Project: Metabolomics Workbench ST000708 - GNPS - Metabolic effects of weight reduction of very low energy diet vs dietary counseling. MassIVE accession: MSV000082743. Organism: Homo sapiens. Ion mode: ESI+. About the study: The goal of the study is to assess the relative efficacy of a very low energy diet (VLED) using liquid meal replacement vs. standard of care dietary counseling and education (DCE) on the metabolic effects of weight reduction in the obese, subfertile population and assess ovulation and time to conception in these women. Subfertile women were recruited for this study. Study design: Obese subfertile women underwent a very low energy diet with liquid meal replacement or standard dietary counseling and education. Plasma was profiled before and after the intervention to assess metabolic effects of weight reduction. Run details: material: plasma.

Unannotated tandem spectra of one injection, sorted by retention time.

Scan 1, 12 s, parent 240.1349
85.037 [513]
114.026 [31]
127.081 [999]
149.017 [72]
156.070 [37]
180.970 [36]
198.080 [112]
198.115 [65]

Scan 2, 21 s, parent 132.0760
69.072 [87]
86.098 [999]
90.056 [95]
132.077 [458]

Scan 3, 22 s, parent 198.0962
80.058 [260]
96.929 [501]
98.923 [542]
109.039 [76]
114.036 [699]
114.892 [963]
116.108 [157]
136.936 [595]
137.942 [707]
137.947 [256]
140.067 [344]
156.075 [999]
156.869 [728]
163.063 [279]
180.083 [585]

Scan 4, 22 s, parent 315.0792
112.891 [59]
114.892 [168]
116.888 [125]
116.897 [53]
120.965 [41]
134.062 [43]
136.940 [233]
136.955 [43]
150.975 [999]
150.997 [76]
166.953 [32]
173.038 [65]
214.107 [36]
227.063 [56]
227.120 [84]
233.002 [235]
233.052 [206]
241.102 [57]
254.854 [39]
254.925 [59]
255.100 [59]
255.113 [59]
269.126 [61]
287.127 [167]
298.177 [43]

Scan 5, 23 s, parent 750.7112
112.896 [123]
136.939 [96]
210.875 [50]
218.942 [133]
234.916 [113]
276.902 [102]
292.875 [999]
300.949 [117]
308.850 [139]
316.919 [237]
332.890 [58]
374.874 [69]
390.851 [121]
398.917 [46]
414.898 [65]
456.885 [164]
472.856 [620]
480.925 [99]
488.827 [136]
496.904 [126]
554.859 [442]
570.835 [669]
578.901 [75]
586.812 [103]
594.887 [74]
652.836 [453]
668.813 [59]

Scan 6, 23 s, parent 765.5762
136.940 [456]
218.940 [231]
234.919 [287]
268.833 [307]
278.905 [312]
292.877 [911]
294.866 [375]
300.937 [406]
308.862 [247]
316.919 [999]
318.918 [585]
374.890 [242]
487.929 [344]
532.797 [864]
538.878 [362]
569.867 [298]
569.997 [447]
578.890 [450]
585.831 [339]
585.856 [453]
585.917 [453]
596.900 [305]
667.847 [322]
667.893 [645]
667.922 [242]
667.955 [317]
667.980 [484]
689.926 [328]

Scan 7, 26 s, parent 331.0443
56.966 [21]
98.983 [46]
124.007 [43]
128.006 [24]
133.985 [20]
136.046 [18]
151.053 [19]
163.057 [37]
164.003 [22]
166.953 [82]
170.010 [26]
176.987 [23]
179.051 [39]
181.063 [45]
181.073 [32]
195.042 [36]
207.042 [130]
225.053 [152]
233.033 [25]
243.068 [22]
251.038 [76]
252.997 [24]
269.046 [252]
287.056 [288]
287.081 [27]
296.228 [34]
314.136 [19]
331.046 [999]

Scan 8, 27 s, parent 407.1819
120.085 [38]
144.923 [30]
160.895 [9]
160.914 [17]
199.146 [5]
215.060 [11]
243.009 [9]
248.955 [9]
285.023 [12]
303.048 [9]
308.841 [29]
324.912 [21]
325.137 [30]
325.170 [7]
344.106 [13]
346.017 [32]
346.917 [10]
347.024 [88]
347.066 [24]
362.963 [16]
389.169 [11]
390.201 [92]
407.181 [999]

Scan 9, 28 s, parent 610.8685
136.939 [94]
160.900 [152]
218.942 [593]
234.910 [737]
267.003 [262]
316.924 [999]
332.886 [292]
332.899 [146]
355.088 [453]
356.054 [151]
414.910 [163]
425.126 [496]
468.930 [174]
512.818 [182]
512.850 [726]
512.871 [363]

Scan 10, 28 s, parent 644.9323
160.897 [41]
202.971 [185]
202.994 [46]
218.947 [48]
284.971 [494]
300.952 [999]
316.916 [58]
316.927 [174]
382.963 [445]
412.956 [132]
448.973 [138]
480.931 [357]
502.874 [146]
546.940 [304]
546.987 [76]
547.092 [304]
562.924 [231]
582.926 [78]
584.868 [590]

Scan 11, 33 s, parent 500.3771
59.052 [76]
117.092 [92]
175.133 [117]
233.170 [60]
267.199 [21]
279.227 [26]
291.224 [46]
315.239 [22]
411.333 [26]
429.328 [68]
440.205 [27]
447.346 [121]
465.325 [55]
465.366 [55]
483.349 [673]
500.378 [999]

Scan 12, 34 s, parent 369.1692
105.072 [564]
119.053 [387]
189.122 [70]
213.067 [148]
237.037 [468]
264.007 [82]
309.189 [89]
322.992 [547]
325.001 [823]
351.201 [285]
352.237 [999]

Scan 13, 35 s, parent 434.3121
59.064 [96]
119.085 [148]
120.089 [108]
135.079 [90]
136.083 [56]
137.086 [40]
283.157 [40]
374.185 [30]
399.265 [21]
399.330 [21]
416.205 [21]
417.215 [655]
434.311 [999]

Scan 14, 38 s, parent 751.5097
376.257 [999]
437.194 [217]
751.509 [470]

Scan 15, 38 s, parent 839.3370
425.138 [185]
453.166 [999]
463.365 [127]
464.367 [154]

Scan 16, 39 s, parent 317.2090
69.077 [18]
98.973 [22]
98.992 [15]
117.073 [24]
121.065 [24]
143.089 [26]
149.059 [58]
150.056 [13]
150.068 [72]
151.055 [9]
157.092 [14]
157.101 [14]
187.111 [60]
189.128 [65]
196.865 [10]
196.919 [31]
196.949 [103]
196.971 [92]
197.126 [41]
203.143 [10]
234.912 [11]
256.906 [82]
256.965 [280]
257.135 [47]
257.169 [47]
273.212 [24]
299.200 [114]
317.208 [999]

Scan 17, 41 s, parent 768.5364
376.259 [999]
393.286 [477]
453.174 [63]
454.173 [67]
751.508 [173]
768.541 [263]

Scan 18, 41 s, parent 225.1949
61.041 [85]
77.041 [43]
83.004 [33]
83.085 [22]
100.109 [12]
100.115 [36]
105.031 [75]
105.043 [25]
107.098 [75]
124.032 [152]
141.056 [58]
143.111 [44]
143.139 [131]
155.075 [45]
165.002 [122]
165.037 [16]
165.071 [226]
166.082 [16]
169.096 [47]
183.117 [107]
183.968 [49]
197.088 [128]
197.098 [347]
207.183 [157]
225.195 [999]

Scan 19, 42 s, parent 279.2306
67.057 [70]
79.060 [34]
81.073 [95]
95.089 [81]
98.976 [999]
121.100 [38]
123.113 [45]
149.024 [624]
158.997 [384]
159.033 [701]
173.052 [41]
173.131 [43]
201.045 [314]
205.084 [76]
209.153 [43]
219.018 [34]
219.055 [211]
219.088 [156]
223.165 [32]
261.222 [42]
279.231 [510]

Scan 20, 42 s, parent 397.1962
98.979 [144]
119.081 [211]
180.975 [65]
216.944 [499]
256.961 [155]
276.896 [81]
276.940 [81]
337.058 [356]
337.122 [178]
338.978 [357]
362.289 [92]
380.281 [755]
397.194 [999]

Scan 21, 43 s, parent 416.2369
91.056 [37]
119.086 [999]
120.090 [581]
135.079 [85]
136.082 [32]
398.203 [35]
399.333 [58]

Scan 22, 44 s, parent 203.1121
82.999 [999]
101.010 [612]
102.091 [113]
125.032 [104]
143.022 [48]
143.054 [731]
146.070 [35]
203.113 [144]

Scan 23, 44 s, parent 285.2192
119.088 [87]
128.071 [64]
145.106 [69]
155.079 [146]
156.085 [114]
165.001 [378]
169.103 [99]
171.122 [203]
173.025 [105]
181.012 [92]
183.114 [77]
193.157 [79]
198.134 [85]
201.122 [323]
225.007 [114]
225.067 [137]
225.113 [142]
227.171 [69]
235.169 [87]
243.146 [160]
249.216 [150]
250.191 [162]
253.179 [151]
267.173 [167]
267.213 [310]
267.236 [93]
268.090 [75]
285.218 [999]

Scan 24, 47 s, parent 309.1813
119.048 [547]
155.084 [417]
180.080 [449]
225.145 [502]
291.192 [999]
292.125 [286]

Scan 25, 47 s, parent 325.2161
84.084 [32]
91.058 [62]
95.087 [42]
117.072 [37]
121.103 [127]
127.090 [29]
129.074 [93]
131.084 [30]
141.068 [82]
142.076 [41]
143.087 [36]
155.094 [75]
157.105 [43]
159.113 [65]
168.096 [33]
169.096 [34]
180.982 [35]
185.125 [113]
195.107 [54]
195.117 [36]
224.136 [39]
237.134 [53]
283.165 [58]
289.188 [117]
307.222 [91]
307.249 [45]
308.261 [30]
325.213 [999]

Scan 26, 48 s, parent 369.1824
83.047 [110]
83.054 [48]
105.070 [42]
161.012 [35]
165.069 [71]
175.019 [55]
197.133 [155]
197.156 [39]
226.068 [41]
257.055 [110]
279.011 [69]
308.979 [73]
310.199 [97]
313.123 [927]
352.225 [52]
369.187 [999]

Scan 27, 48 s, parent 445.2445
59.065 [172]
88.111 [11]
103.137 [9]
147.086 [11]
220.968 [18]
267.171 [20]
271.205 [25]
311.153 [16]
324.955 [11]
325.000 [16]
325.182 [11]
325.205 [22]
341.015 [36]
341.026 [15]
358.999 [11]
362.954 [23]
367.194 [69]
382.336 [24]
385.197 [28]
385.227 [32]
385.297 [24]
392.322 [50]
399.325 [24]
409.327 [37]
427.307 [12]
428.328 [52]
429.082 [13]
445.242 [999]

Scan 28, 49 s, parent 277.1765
54.987 [43]
98.976 [759]
137.057 [91]
149.135 [47]
156.937 [335]
156.977 [158]
157.018 [999]
161.093 [98]
165.049 [124]
179.111 [78]
189.116 [200]
193.122 [81]
203.105 [138]
217.207 [114]
221.120 [255]
235.163 [178]
277.177 [897]

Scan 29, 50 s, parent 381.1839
97.100 [8]
172.942 [22]
184.136 [11]
199.188 [23]
200.972 [153]
200.996 [82]
258.946 [53]
260.952 [53]
260.966 [53]
321.130 [66]
322.990 [15]
381.187 [999]

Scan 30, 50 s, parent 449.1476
260.997 [57]
337.027 [462]
393.086 [999]
449.149 [739]

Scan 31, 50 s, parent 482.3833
131.089 [124]
133.097 [67]
175.146 [57]
187.149 [79]
269.220 [95]
279.235 [121]
285.222 [73]
293.192 [99]
299.248 [125]
313.264 [192]
317.244 [103]
345.274 [108]
383.327 [198]
387.335 [114]
393.309 [57]
401.337 [752]
401.357 [217]
411.313 [430]
411.341 [272]
419.343 [207]
429.319 [291]
429.343 [722]
429.376 [180]
447.318 [59]
447.350 [999]
465.345 [421]
465.362 [749]
482.377 [436]

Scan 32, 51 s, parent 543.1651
184.066 [37]
184.078 [16]
255.973 [25]
487.101 [497]
487.140 [26]
543.166 [999]

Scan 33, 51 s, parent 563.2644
59.063 [136]
355.001 [82]
362.116 [17]
427.248 [36]
441.184 [27]
441.305 [15]
441.908 [28]
442.957 [83]
443.162 [37]
449.149 [37]
459.000 [28]
459.035 [37]
502.983 [20]
503.064 [16]
503.110 [49]
503.127 [29]
503.189 [98]
503.253 [78]
503.302 [426]
527.273 [40]
527.317 [60]
545.262 [41]
563.269 [999]

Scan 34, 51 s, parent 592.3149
88.113 [301]
471.987 [16]
495.374 [27]
512.415 [51]
532.056 [33]
532.279 [11]
532.299 [11]
592.314 [999]

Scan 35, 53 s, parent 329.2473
98.985 [999]
131.084 [46]
145.103 [38]
159.116 [46]
161.135 [36]
174.993 [450]
176.988 [275]
250.998 [207]
252.995 [363]
263.199 [31]
268.969 [37]
269.038 [35]
269.219 [30]
270.148 [52]
294.217 [33]
311.194 [34]
311.249 [37]
312.235 [34]
329.246 [525]

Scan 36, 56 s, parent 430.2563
88.113 [999]
223.183 [31]
250.162 [33]
307.995 [49]
333.285 [38]
333.308 [47]
350.329 [39]
369.981 [54]
413.209 [100]
413.245 [47]
413.329 [85]
430.257 [741]

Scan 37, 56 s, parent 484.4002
163.145 [38]
189.160 [41]
213.157 [35]
265.218 [49]
273.260 [57]
291.232 [58]
305.245 [63]
317.238 [47]
319.256 [38]
333.284 [39]
337.243 [40]
367.332 [40]
371.335 [34]
389.335 [81]
389.348 [103]
395.348 [38]
403.354 [639]
407.345 [53]
411.273 [53]
413.343 [557]
421.379 [67]
431.350 [999]
449.362 [688]
449.403 [48]
467.164 [63]
467.305 [173]
467.368 [803]
484.395 [261]

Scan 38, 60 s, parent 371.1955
59.062 [226]
98.976 [22]
111.044 [52]
129.056 [102]
173.132 [65]
175.016 [280]
213.133 [32]
231.074 [59]
259.078 [59]
259.184 [35]
266.993 [45]
268.262 [520]
280.096 [28]
311.046 [87]
315.138 [601]
353.247 [93]
354.188 [41]
355.062 [90]
371.197 [999]

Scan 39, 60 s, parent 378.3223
59.064 [54]
73.066 [700]
119.083 [71]
127.086 [86]
145.122 [536]
151.072 [69]
173.139 [56]
213.124 [49]
214.946 [50]
217.178 [81]
223.127 [76]
227.182 [51]
256.965 [424]
257.967 [565]
259.166 [68]
265.195 [115]
275.981 [56]
289.232 [53]
295.172 [145]
297.196 [146]
320.205 [60]
325.215 [61]
325.274 [61]
329.236 [61]
343.228 [198]
361.295 [468]
361.318 [96]
378.321 [999]

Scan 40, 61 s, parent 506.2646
104.108 [59]
106.073 [13]
184.066 [24]
253.982 [7]
277.207 [7]
320.235 [8]
355.254 [8]
383.954 [82]
383.975 [8]
383.993 [17]
391.152 [13]
445.995 [21]
447.195 [210]
471.332 [14]
488.332 [16]
489.350 [80]
506.265 [999]

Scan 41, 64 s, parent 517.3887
67.055 [16]
104.105 [15]
147.992 [23]
221.153 [21]
311.198 [8]
312.254 [8]
343.246 [9]
403.283 [87]
434.221 [10]
454.878 [10]
457.142 [31]
457.276 [58]
457.315 [21]
458.221 [256]
458.240 [82]
458.261 [21]
461.232 [21]
463.363 [48]
499.367 [18]
499.386 [122]
517.391 [999]

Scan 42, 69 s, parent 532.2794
104.107 [41]
104.121 [11]
165.097 [10]
254.142 [8]
277.218 [23]
319.287 [6]
403.231 [14]
431.206 [7]
473.203 [179]
489.260 [9]
514.335 [5]
514.378 [36]
515.356 [72]
515.436 [11]
532.280 [999]

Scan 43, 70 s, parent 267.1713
57.080 [44]
80.973 [39]
98.985 [999]
114.027 [33]
140.066 [39]
147.118 [71]
155.048 [243]
183.088 [59]
193.196 [36]
211.111 [301]
225.145 [59]
267.172 [718]

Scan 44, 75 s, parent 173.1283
55.056 [63]
89.034 [853]
131.077 [483]
131.089 [290]
173.130 [999]

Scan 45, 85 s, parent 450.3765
55.055 [204]
145.127 [909]
184.067 [186]
191.139 [284]
217.186 [152]
268.176 [225]
270.162 [451]
271.158 [113]
289.241 [350]
349.162 [513]
414.332 [140]
432.359 [641]
433.195 [428]
433.354 [999]

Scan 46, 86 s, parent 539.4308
123.120 [37]
223.172 [39]
263.236 [40]
343.257 [31]
375.366 [35]
379.282 [70]
391.357 [153]
392.368 [70]
405.372 [45]
457.415 [51]
467.392 [93]
485.399 [119]
486.396 [38]
503.407 [361]
504.425 [168]
521.424 [999]
522.427 [256]
539.435 [462]

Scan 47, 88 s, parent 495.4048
59.067 [91]
135.113 [58]
184.069 [478]
185.073 [337]
245.224 [93]
267.168 [713]
267.200 [146]
349.358 [56]
367.384 [57]
375.183 [480]
376.220 [231]
399.348 [119]
431.366 [124]
431.382 [124]
435.171 [248]
435.200 [124]
435.241 [248]
441.380 [667]
459.376 [999]
475.176 [195]
477.359 [260]
477.395 [986]
478.333 [520]

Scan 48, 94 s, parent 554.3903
184.072 [112]
478.327 [57]
496.337 [999]
554.392 [125]

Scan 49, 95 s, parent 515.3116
104.109 [77]
136.932 [7]
162.947 [26]
163.010 [7]
184.073 [10]
222.010 [8]
240.089 [18]
240.106 [6]
242.927 [9]
281.242 [8]
295.197 [7]
313.267 [14]
313.280 [18]
316.951 [19]
359.198 [7]
419.186 [19]
431.160 [10]
431.186 [48]
431.226 [7]
444.398 [7]
475.221 [6]
476.778 [15]
478.256 [26]
478.330 [156]
485.777 [56]
486.265 [16]
513.656 [12]
515.312 [999]

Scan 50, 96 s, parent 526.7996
104.113 [40]
162.951 [101]
184.073 [107]
262.080 [64]
526.801 [999]

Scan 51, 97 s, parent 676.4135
124.999 [7]
184.073 [171]
262.083 [7]
304.026 [15]
513.196 [39]
616.292 [138]
617.296 [10]
658.412 [9]
676.417 [999]
